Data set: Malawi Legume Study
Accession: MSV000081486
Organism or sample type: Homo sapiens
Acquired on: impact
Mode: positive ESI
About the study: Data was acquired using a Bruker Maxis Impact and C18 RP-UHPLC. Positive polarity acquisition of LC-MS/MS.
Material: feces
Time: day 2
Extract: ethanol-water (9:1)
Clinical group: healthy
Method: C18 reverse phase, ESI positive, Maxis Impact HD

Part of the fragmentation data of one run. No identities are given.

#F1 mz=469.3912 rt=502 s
469.392 / 10000
467.782 / 2717
467.320 / 823
466.256 / 848
451.414 / 698
436.251 / 823
422.002 / 648
323.032 / 648
264.265 / 948
207.078 / 673
200.954 / 698
193.084 / 648
190.927 / 698
181.001 / 673
160.975 / 773
151.103 / 798
121.097 / 698
85.031 / 673

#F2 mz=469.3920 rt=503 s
469.392 / 10000
467.780 / 886
467.405 / 375
467.265 / 545
466.361 / 477
439.356 / 364
425.308 / 318
408.480 / 477
385.164 / 398
383.046 / 341
323.012 / 637
279.171 / 318
265.272 / 398
190.062 / 398
123.086 / 364
116.083 / 375
91.039 / 398
85.068 / 364

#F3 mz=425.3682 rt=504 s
425.367 / 10000
423.244 / 848
365.135 / 548
295.158 / 654
295.088 / 548
283.106 / 459
283.077 / 459
282.060 / 530
259.244 / 477
245.072 / 601
229.027 / 495
207.103 / 459
184.891 / 1183
165.092 / 477
158.961 / 512
144.103 / 530
123.046 / 530
85.028 / 1326

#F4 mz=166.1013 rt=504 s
166.100 / 10000
148.089 / 1068
142.983 / 290
125.091 / 1492
125.070 / 373
124.088 / 7915
124.061 / 466
123.090 / 259
107.062 / 186
84.045 / 425

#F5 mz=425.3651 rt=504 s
425.366 / 10000
423.308 / 372
423.206 / 950
365.139 / 386
319.147 / 413
312.846 / 826
311.925 / 413
288.167 / 372
255.279 / 358
249.117 / 372
242.851 / 358
197.084 / 372
195.128 / 358
184.895 / 441
180.995 / 1005
168.118 / 523
139.057 / 372
89.063 / 372

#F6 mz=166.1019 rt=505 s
166.100 / 10000
150.061 / 192
149.095 / 283
148.087 / 384
148.053 / 253
125.094 / 768
125.073 / 1001
124.089 / 8110
123.089 / 819
113.026 / 172
109.076 / 394
107.063 / 243
96.061 / 233
84.047 / 546
83.062 / 374
81.041 / 192

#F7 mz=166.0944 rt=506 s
151.088 / 343
150.104 / 400
150.067 / 469
149.094 / 629
148.086 / 710
125.111 / 252
125.086 / 1121
125.072 / 1751
125.051 / 298
124.115 / 320
124.088 / 10000
123.097 / 286
122.074 / 240
109.064 / 206
107.063 / 366
95.050 / 206
84.044 / 286

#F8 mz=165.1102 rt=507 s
165.112 / 4380
152.035 / 894
149.089 / 1113
148.095 / 767
147.091 / 310
125.072 / 1204
124.088 / 10000
123.052 / 365
106.034 / 383
85.032 / 365
84.041 / 967
83.060 / 292
81.043 / 438

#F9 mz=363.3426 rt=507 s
363.341 / 10000
361.142 / 4546
342.824 / 2878
338.931 / 3030
329.178 / 3789
322.982 / 3635
303.141 / 4243
302.817 / 2878
243.105 / 5605
227.955 / 3030
226.949 / 9092
211.076 / 5303
202.968 / 5908
196.868 / 3030
158.965 / 5151
158.110 / 4243
123.081 / 5908
90.975 / 5303

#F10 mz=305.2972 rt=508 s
305.294 / 10000
285.908 / 498
255.908 / 433
235.904 / 433
235.102 / 801
233.193 / 433
170.028 / 498
168.041 / 584
163.907 / 519
159.119 / 1450
149.106 / 541
139.044 / 779
123.089 / 1840
107.967 / 498
91.055 / 519
90.978 / 411
85.947 / 541
80.945 / 454

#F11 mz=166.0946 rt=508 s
166.097 / 10000
149.083 / 268
148.087 / 775
148.059 / 368
138.075 / 169
135.093 / 199
125.115 / 447
125.074 / 825
125.048 / 258
124.088 / 8330
123.084 / 238
122.063 / 308
109.079 / 209
107.062 / 567
95.060 / 219
84.045 / 308
83.062 / 626

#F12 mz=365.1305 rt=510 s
365.135 / 10000
363.336 / 829
363.154 / 720
347.055 / 454
345.316 / 360
343.715 / 657
304.085 / 329
303.899 / 344
273.126 / 485
270.884 / 469
253.067 / 438
226.949 / 1111
191.025 / 423
186.880 / 423
166.096 / 344
149.029 / 454
126.066 / 344
90.977 / 908

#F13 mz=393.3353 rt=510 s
393.335 / 10000
391.351 / 1214
391.218 / 1011
364.118 / 838
346.797 / 1387
332.776 / 693
305.915 / 809
277.139 / 693
263.962 / 1156
237.105 / 954
224.048 / 751
203.144 / 809
180.101 / 723
163.150 / 781
159.114 / 693
90.971 / 896
89.064 / 693
85.028 / 867

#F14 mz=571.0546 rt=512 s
571.054 / 10000
569.444 / 1554
569.405 / 1936
569.288 / 1642
568.562 / 2346
561.640 / 939
530.816 / 1407
504.036 / 939
309.225 / 939
264.284 / 939
244.164 / 1466
206.144 / 1290
186.128 / 1495
126.024 / 997
117.090 / 3254
115.075 / 1583
101.060 / 1144
97.065 / 909

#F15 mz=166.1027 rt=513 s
149.064 / 276
148.086 / 286
136.086 / 237
126.062 / 227
125.068 / 1272
124.086 / 10000
120.073 / 246
107.063 / 513
85.041 / 296
84.066 / 246
84.049 / 385

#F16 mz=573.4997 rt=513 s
573.498 / 4797
571.715 / 2104
571.485 / 1946
571.392 / 3440
571.299 / 1041
571.236 / 1041
571.053 / 10000
570.716 / 7329
570.442 / 837
552.544 / 860
515.429 / 746
421.796 / 724
244.170 / 679
242.848 / 883
184.891 / 1245
166.102 / 724
117.092 / 1199
89.058 / 679

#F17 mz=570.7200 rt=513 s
570.717 / 10000
569.204 / 443
568.563 / 819
568.409 / 489
563.890 / 455
550.554 / 614
429.779 / 432
389.244 / 443
344.010 / 421
302.216 / 1000
267.149 / 466
244.163 / 898
238.033 / 500
233.179 / 637
215.144 / 602
186.125 / 1318
117.091 / 773
81.031 / 1386

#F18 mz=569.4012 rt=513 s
567.341 / 2159
564.680 / 2443
554.382 / 2500
539.584 / 2443
337.105 / 1932
331.211 / 2216
300.293 / 2671
273.197 / 3579
259.799 / 1932
253.927 / 2046
227.811 / 2046
215.148 / 4885
175.134 / 6250
158.088 / 2046
157.105 / 3579
138.145 / 2329
117.093 / 10000
99.082 / 2159

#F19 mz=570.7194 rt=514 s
570.721 / 10000
568.571 / 638
568.356 / 413
380.219 / 341
314.116 / 283
291.217 / 355
273.193 / 435
247.830 / 391
244.165 / 457
244.122 / 399
233.183 / 652
215.145 / 913
186.123 / 1094
175.134 / 681
174.072 / 283
117.091 / 696
101.092 / 290
81.030 / 986

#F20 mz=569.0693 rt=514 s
566.374 / 2209
563.374 / 2874
505.336 / 3757
429.272 / 3425
331.212 / 2927
300.295 / 3811
273.193 / 3701
259.009 / 2209
255.161 / 2542
247.829 / 5029
244.168 / 2874
226.953 / 2874
215.171 / 2266
215.149 / 2598
186.124 / 3259
175.134 / 2874
117.090 / 10000
81.031 / 4807

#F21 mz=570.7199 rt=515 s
570.721 / 10000
568.579 / 766
567.437 / 187
545.358 / 187
487.336 / 191
430.288 / 179
302.205 / 234
300.292 / 281
273.183 / 255
244.164 / 221
233.177 / 289
215.144 / 609
184.890 / 221
175.131 / 353
117.091 / 1256
81.032 / 341

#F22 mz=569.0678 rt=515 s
554.042 / 2084
529.778 / 2605
389.247 / 2291
371.240 / 2761
313.201 / 3594
302.211 / 2708
291.234 / 2864
270.988 / 2344
267.186 / 4636
247.828 / 4011
244.169 / 6094
233.170 / 4531
226.948 / 3594
215.146 / 2708
186.125 / 10000
175.133 / 4011
117.091 / 8438
81.031 / 3594

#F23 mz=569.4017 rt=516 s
564.080 / 1552
545.366 / 1650
536.795 / 1519
447.294 / 1716
389.258 / 2278
302.213 / 1749
244.170 / 4587
233.168 / 3367
226.953 / 2971
215.146 / 3564
186.127 / 8252
175.132 / 3464
117.091 / 10000
81.032 / 5410

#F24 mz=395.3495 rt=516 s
395.348 / 10000
368.391 / 847
343.256 / 627
338.198 / 1003
337.115 / 815
335.966 / 753
296.152 / 659
228.085 / 659
226.952 / 847
224.974 / 753
196.120 / 627
185.896 / 847
184.880 / 721
169.030 / 815
133.973 / 659
133.090 / 2007
105.068 / 659
90.061 / 815

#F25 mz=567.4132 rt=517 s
565.367 / 1923
564.386 / 1864
563.369 / 1450
545.376 / 1479
331.243 / 1450
322.198 / 2072
312.215 / 1420
305.866 / 1923
302.213 / 1627
255.153 / 1538
247.830 / 2012
244.167 / 2988
233.177 / 3728
186.123 / 6182
175.115 / 1479
157.104 / 2159
117.093 / 10000
81.031 / 1716

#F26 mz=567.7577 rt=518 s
565.562 / 5464
565.364 / 3950
455.805 / 3613
447.290 / 3782
438.290 / 8569
429.279 / 5884
389.255 / 5210
369.221 / 3865
305.876 / 4285
284.821 / 4958
282.282 / 5967
244.165 / 7310
227.175 / 3445
226.950 / 5210
215.144 / 10000
186.123 / 5547
117.090 / 5547
81.034 / 5713

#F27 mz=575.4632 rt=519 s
575.464 / 10000
573.541 / 948
573.491 / 2527
573.379 / 2063
573.282 / 651
573.207 / 688
572.935 / 669
572.417 / 669
572.060 / 1357
559.478 / 669
504.446 / 3159
475.769 / 743
346.791 / 706
321.240 / 1097
253.139 / 613
209.123 / 669
184.887 / 651
85.092 / 651

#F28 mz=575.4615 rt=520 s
575.463 / 10000
573.495 / 1688
573.451 / 1245
573.368 / 1646
572.378 / 654
572.052 / 1140
533.369 / 612
504.474 / 739
476.928 / 675
404.918 / 633
374.854 / 633
349.307 / 759
346.782 / 612
337.105 / 928
329.158 / 696
321.244 / 696
306.156 / 675
231.105 / 970

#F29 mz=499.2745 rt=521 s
499.274 / 10000
497.377 / 1760
497.256 / 911
496.434 / 1097
496.332 / 1677
481.312 / 787
457.816 / 580
399.001 / 580
355.286 / 600
329.145 / 600
317.874 / 580
226.952 / 1532
163.153 / 600
162.110 / 559
153.051 / 642
148.009 / 580
117.088 / 580
87.045 / 1160

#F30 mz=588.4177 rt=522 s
585.412 / 7539
570.709 / 5244
554.374 / 5244
553.332 / 5410
456.060 / 5903
429.289 / 5737
377.232 / 5903
343.215 / 6885
343.165 / 5083
305.843 / 5903
273.185 / 5410
256.151 / 5083
247.947 / 5083
209.079 / 5244
180.103 / 6064
157.120 / 7705
117.090 / 10000
81.032 / 6392

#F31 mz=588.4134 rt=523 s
588.413 / 4639
585.469 / 5670
585.451 / 3918
582.740 / 5670
545.366 / 6904
531.462 / 3813
487.305 / 5153
429.280 / 3608
344.173 / 3608
337.111 / 4020
299.142 / 4534
250.189 / 3506
215.138 / 3506
186.126 / 8864
175.132 / 10000
168.036 / 4122
118.100 / 4330
117.090 / 7318

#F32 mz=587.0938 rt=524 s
585.480 / 4478
583.903 / 2393
447.390 / 4111
438.293 / 2761
429.286 / 3005
331.213 / 3557
284.808 / 3313
273.174 / 3496
267.179 / 3252
247.836 / 2944
244.162 / 6133
233.173 / 3865
215.140 / 5093
197.118 / 2761
186.124 / 3865
184.889 / 4050
117.090 / 10000
99.081 / 3313

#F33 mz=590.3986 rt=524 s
590.402 / 10000
588.890 / 320
588.752 / 264
588.559 / 328
587.548 / 235
587.489 / 242
583.072 / 361
447.386 / 235
429.284 / 276
247.830 / 242
244.168 / 540
233.176 / 435
215.145 / 812
186.123 / 842
175.132 / 555
157.100 / 458
117.092 / 826
81.032 / 726

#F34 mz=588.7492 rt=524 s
586.493 / 2273
545.360 / 1742
447.303 / 2462
343.167 / 2235
310.313 / 1818
302.711 / 1591
302.212 / 3599
244.171 / 3447
186.123 / 4734
184.891 / 3181
181.058 / 2084
175.136 / 5493
157.121 / 2159
117.090 / 10000
81.029 / 4924

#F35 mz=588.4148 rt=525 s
586.446 / 2764
585.462 / 3376
447.294 / 3640
438.296 / 2150
409.257 / 2324
331.235 / 2896
299.135 / 2324
267.180 / 3420
248.163 / 3772
244.171 / 3948
233.176 / 5703
215.147 / 9341
186.124 / 10000
175.132 / 8379
117.088 / 3904
115.077 / 2192
99.082 / 2500
81.032 / 3245

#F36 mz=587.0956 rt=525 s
585.470 / 3965
584.398 / 1840
371.228 / 2213
273.188 / 2874
267.180 / 5630
247.830 / 2184
244.170 / 3162
234.179 / 2241
233.169 / 1840
215.143 / 4971
186.123 / 3879
185.990 / 1609
184.895 / 2097
175.132 / 3247
157.104 / 2559
117.090 / 10000
115.073 / 2213
81.031 / 2529

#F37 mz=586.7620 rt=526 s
583.397 / 5000
582.860 / 1625
545.372 / 1594
505.339 / 2250
503.318 / 2031
331.227 / 2031
273.189 / 2156
267.184 / 3250
244.169 / 4937
233.176 / 3345
215.147 / 4312
186.124 / 5967
175.134 / 3625
157.104 / 1875
117.092 / 10000
101.097 / 1875
99.080 / 2563
81.032 / 3687

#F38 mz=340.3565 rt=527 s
340.359 / 10000
338.348 / 1148
338.294 / 734
338.106 / 3494
324.055 / 303
313.173 / 638
312.291 / 446
309.121 / 351
272.105 / 383
228.117 / 558
201.102 / 367
201.077 / 383
199.076 / 303
163.083 / 383
154.097 / 383
149.131 / 415
122.096 / 383
88.076 / 734

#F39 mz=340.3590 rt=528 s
340.359 / 10000
338.111 / 3770
320.820 / 676
297.154 / 915
284.812 / 654
284.133 / 632
227.127 / 545
197.076 / 632
184.890 / 893
183.063 / 545
142.124 / 610
124.052 / 588
116.106 / 566
107.969 / 697
102.093 / 566
97.104 / 588
88.078 / 784
87.976 / 588

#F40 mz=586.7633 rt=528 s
583.402 / 5229
566.552 / 4143
545.369 / 5859
429.283 / 3096
389.253 / 3223
363.917 / 3389
302.211 / 3137
291.223 / 4102
267.182 / 3347
248.164 / 3975
244.169 / 8496
233.175 / 8286
228.818 / 3013
215.147 / 8032
186.125 / 9580
175.134 / 9790
117.091 / 10000
81.031 / 9121

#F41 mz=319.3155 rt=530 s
319.311 / 10000
317.211 / 547
317.180 / 422
263.117 / 359
263.080 / 406
234.136 / 391
229.120 / 375
184.890 / 1453
176.134 / 516
170.065 / 547
137.109 / 391
136.103 / 375
135.093 / 438
135.009 / 500
124.098 / 453
123.085 / 406
98.923 / 531
90.974 / 703

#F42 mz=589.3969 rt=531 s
589.393 / 10000
587.544 / 4211
487.324 / 1578
447.292 / 2632
389.249 / 1692
380.242 / 1992
325.228 / 1654
311.728 / 1918
302.208 / 2030
273.191 / 3196
266.848 / 1804
244.166 / 4172
235.159 / 1616
233.177 / 3044
186.124 / 5791
117.090 / 2744
87.044 / 1654
81.032 / 2444

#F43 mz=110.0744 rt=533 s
110.072 / 10000
106.014 / 475
100.012 / 458
97.010 / 916
83.059 / 407
79.000 / 678

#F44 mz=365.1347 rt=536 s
365.137 / 10000
341.168 / 268
265.145 / 242
263.084 / 363
253.869 / 233
252.879 / 596
238.057 / 242
226.953 / 311
215.182 / 242
184.892 / 233
175.148 / 371
166.114 / 224
158.963 / 544
149.131 / 397
135.121 / 224
126.029 / 224
123.120 / 233
107.085 / 242

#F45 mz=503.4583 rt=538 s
503.453 / 10000
501.365 / 684
501.317 / 709
501.258 / 1215
478.905 / 633
458.286 / 608
457.278 / 633
445.258 / 709
388.862 / 810
351.802 / 1089
306.180 / 988
235.135 / 608
203.127 / 608
184.889 / 1316
169.036 / 937
137.128 / 608
133.084 / 633
128.082 / 759

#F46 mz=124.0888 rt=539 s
124.087 / 10000
83.060 / 110

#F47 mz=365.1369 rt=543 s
365.138 / 10000
363.221 / 308
363.148 / 285
345.273 / 285
324.992 / 285
320.862 / 274
249.095 / 320
226.948 / 719
195.125 / 445
185.887 / 491
184.892 / 662
183.067 / 308
158.963 / 1952
123.043 / 685
121.066 / 388
119.052 / 285
97.100 / 274
90.975 / 628

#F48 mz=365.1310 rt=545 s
365.135 / 10000
363.289 / 250
362.998 / 186
306.137 / 417
294.997 / 176
262.053 / 195
252.884 / 260
249.181 / 232
235.115 / 241
226.949 / 1104
226.905 / 176
219.143 / 223
184.890 / 983
181.073 / 213
158.962 / 928
147.113 / 167
137.090 / 186
90.977 / 1094

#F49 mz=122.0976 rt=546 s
122.096 / 10000
107.052 / 1972
79.053 / 1549

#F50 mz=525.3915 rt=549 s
525.393 / 10000
523.610 / 927
522.598 / 827
505.491 / 677
476.900 / 752
455.195 / 802
354.275 / 702
327.987 / 652
325.210 / 6567
285.251 / 777
266.176 / 727
245.150 / 3433
195.978 / 727
184.891 / 1880
141.159 / 702
123.042 / 752
117.092 / 1153
100.109 / 802

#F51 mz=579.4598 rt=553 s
579.458 / 7066
577.497 / 7927
576.502 / 10000
576.405 / 1780
509.263 / 1839
409.028 / 1723
331.944 / 2700
302.016 / 1723
287.173 / 1839
263.960 / 2815
240.922 / 1780
240.131 / 1609
239.126 / 1839
206.034 / 2126
184.890 / 2586
169.120 / 1839
147.012 / 1780
101.070 / 3619

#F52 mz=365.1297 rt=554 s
365.135 / 10000
363.186 / 477
363.126 / 243
324.956 / 216
295.888 / 288
253.935 / 207
231.069 / 225
226.955 / 1034
205.200 / 297
185.894 / 207
184.893 / 324
182.902 / 234
158.964 / 531
147.176 / 486
135.040 / 207
95.087 / 207
90.977 / 1178
79.057 / 279

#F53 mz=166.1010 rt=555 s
166.097 / 10000
151.011 / 354
150.069 / 308
148.113 / 216
148.088 / 1163
127.049 / 277
125.072 / 1071
124.086 / 9585
107.056 / 223
84.046 / 416
83.061 / 424

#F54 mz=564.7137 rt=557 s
564.716 / 10000
562.528 / 1659
562.451 / 2522
562.396 / 1142
562.327 / 2888
561.405 / 1594
561.316 / 2866
550.517 / 1099
545.521 / 1509
544.513 / 1337
515.317 / 1164
362.931 / 1487
310.313 / 1315
282.275 / 1724
226.953 / 1832
215.121 / 1056
158.969 / 1164
157.124 / 1379

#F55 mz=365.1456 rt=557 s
363.138 / 1626
325.171 / 1707
320.867 / 1707
316.003 / 2602
307.186 / 2034
255.065 / 2034
252.874 / 4311
238.957 / 1545
226.951 / 7804
222.979 / 1707
185.234 / 2115
168.062 / 2440
158.964 / 4717
148.044 / 2277
113.132 / 1707
90.976 / 10000
87.980 / 2602
83.060 / 2115

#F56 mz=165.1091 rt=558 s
165.112 / 3738
149.091 / 385
148.085 / 1449
147.094 / 374
137.111 / 374
135.070 / 234
134.063 / 327
126.083 / 245
125.081 / 561
124.086 / 10000
122.073 / 257
107.059 / 1086
83.059 / 759

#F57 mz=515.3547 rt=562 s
515.359 / 10000
513.505 / 2896
513.433 / 781
512.501 / 5137
512.375 / 1260
512.195 / 731
495.506 / 1108
494.489 / 1738
469.368 / 881
413.292 / 781
317.881 / 856
284.291 / 1310
283.265 / 1814
256.256 / 983
228.232 / 1209
226.954 / 907
109.103 / 1209
90.977 / 907

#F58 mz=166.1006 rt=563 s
166.098 / 10000
160.958 / 203
151.003 / 195
148.087 / 466
137.067 / 237
126.103 / 279
125.106 / 271
125.085 / 931
124.086 / 8745
123.086 / 271
84.044 / 669
82.067 / 220
81.043 / 296

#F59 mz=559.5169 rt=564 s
559.518 / 10000
557.495 / 390
557.448 / 504
557.380 / 424
557.300 / 677
556.894 / 447
556.536 / 470
556.444 / 493
556.307 / 459
546.822 / 333
544.504 / 573
516.341 / 344
515.324 / 528
313.069 / 333
295.199 / 333
282.281 / 367
226.935 / 585
208.143 / 344

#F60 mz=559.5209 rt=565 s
559.517 / 10000
557.447 / 871
557.369 / 543
556.238 / 442
515.319 / 1010
413.272 / 379
289.124 / 404
249.110 / 429
236.135 / 442
226.951 / 808
195.968 / 429
192.175 / 404
178.095 / 404
158.963 / 770
123.041 / 366
117.087 / 366
87.044 / 606
81.031 / 404
